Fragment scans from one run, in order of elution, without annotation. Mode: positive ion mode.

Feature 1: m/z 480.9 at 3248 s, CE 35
438.0 <166>
439.2 <157>
440.0 <999>
441.0 <153>
456.8 <76>
457.6 <147>

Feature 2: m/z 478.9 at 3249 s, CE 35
438.0 <999>
439.0 <196>
455.6 <171>

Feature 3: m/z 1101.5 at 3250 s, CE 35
339.2 <54>
485.3 <128>
486.3 <88>
504.3 <41>
607.3 <87>
632.4 <41>
647.3 <209>
648.3 <44>
665.3 <999>
666.3 <131>
834.3 <47>
859.3 <41>
891.6 <57>
892.3 <111>
1043.4 <324>
1083.6 <212>
1084.6 <82>

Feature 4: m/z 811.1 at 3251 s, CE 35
438.1 <57>
665.8 <48>
666.4 <61>
680.1 <427>
681.1 <117>
722.3 <58>
723.0 <67>
727.7 <49>
736.6 <999>
737.5 <97>
738.1 <47>
788.1 <185>
789.1 <62>
793.5 <77>
801.7 <46>

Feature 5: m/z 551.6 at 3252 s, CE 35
185.3 <52>
210.2 <136>
211.2 <86>
243.2 <60>
324.2 <999>
325.2 <215>
389.7 <77>
390.5 <48>
438.6 <300>
485.6 <53>
486.4 <47>
495.0 <348>
500.1 <59>
542.3 <57>

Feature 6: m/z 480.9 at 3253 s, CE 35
437.9 <415>
439.2 <238>
440.0 <999>
441.1 <170>
455.5 <78>
456.7 <49>
457.6 <148>

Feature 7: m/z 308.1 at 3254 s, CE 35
175.0 <100>
180.0 <61>
201.9 <360>
208.1 <75>
209.0 <127>
244.1 <984>
245.1 <243>
265.9 <714>
266.9 <245>
267.9 <55>
280.0 <999>
281.0 <141>

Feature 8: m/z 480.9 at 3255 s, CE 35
438.0 <503>
439.2 <202>
440.0 <999>
441.0 <149>
455.7 <63>
457.5 <179>

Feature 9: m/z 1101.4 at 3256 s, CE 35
339.2 <41>
485.4 <117>
486.3 <82>
607.3 <96>
632.4 <43>
647.3 <209>
665.3 <999>
666.3 <72>
834.3 <47>
859.3 <41>
891.6 <61>
892.3 <116>
1043.4 <363>
1083.6 <250>
1084.6 <52>

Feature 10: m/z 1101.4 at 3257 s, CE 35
339.3 <53>
485.3 <124>
486.3 <95>
504.2 <46>
607.3 <72>
632.3 <51>
647.2 <212>
648.3 <61>
665.3 <999>
666.3 <252>
859.4 <46>
892.3 <122>
1043.4 <348>
1083.6 <191>
1084.7 <138>

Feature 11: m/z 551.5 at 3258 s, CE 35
185.2 <54>
210.3 <149>
243.1 <53>
324.2 <999>
325.3 <261>
389.8 <144>
412.2 <67>
438.3 <209>
446.3 <87>
469.2 <40>
485.4 <62>
494.9 <367>
500.0 <62>
536.3 <53>
542.7 <86>

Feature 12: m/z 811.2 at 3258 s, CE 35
438.0 <81>
665.8 <49>
680.1 <444>
681.1 <127>
722.6 <83>
728.2 <64>
736.6 <999>
737.5 <191>
738.3 <53>
788.1 <208>
793.3 <76>
794.0 <63>

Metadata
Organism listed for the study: Lotus japonicus
Acquired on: LTQ-FT (Thermo Fisher Scientific)
Sample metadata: tissue: stem; organism: Lotus japonicus; ecotype: MG-20
Study: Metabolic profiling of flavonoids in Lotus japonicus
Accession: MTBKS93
